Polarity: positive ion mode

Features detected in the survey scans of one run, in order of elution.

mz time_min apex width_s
353.136 3.53 7.9e1 3
606.077 3.53 6.2e1 3
613.760 3.53 3.7e1 3
706.106 3.54 1.3e2 3
303.048 3.54 1.2e2 3
726.118 3.54 1.0e2 3
664.072 3.54 8.8e1 3
847.128 3.54 8.4e1 2
711.097 3.54 8.2e1 4
993.188 3.54 7.0e1 2
1128.171 3.54 5.5e1 3
738.050 3.54 5.4e1 2
349.092 3.54 5.4e1 3
609.135 3.54 5.1e1 3
733.048 3.54 5.1e1 4
560.047 3.55 1.5e2 3
749.131 3.55 1.5e2 4
1133.190 3.55 1.1e2 3
739.043 3.55 1.0e2 2
737.042 3.55 5.6e1 3
633.145 3.55 5.4e1 2
146.065 3.55 4.3e1 6
129.054 3.55 3.9e1 7
301.033 3.56 3.6e1 4
389.215 3.57 1.4e2 4
209.152 3.57 8.0e1 4
130.160 3.57 6.6e1 4
149.935 3.57 4.5e1 5
142.987 3.58 4.7e1 6
158.962 3.59 1.6e2 51
182.964 3.59 6.2e1 16
140.994 3.61 1.1e2 22
681.072 3.61 4.8e1 4
577.135 3.62 1.0e2 4
289.069 3.62 5.3e1 2
578.142 3.62 1.6e2 3
427.103 3.62 1.5e2 4
635.071 3.62 6.5e1 4
674.084 3.62 5.3e1 3
568.025 3.62 4.2e1 3
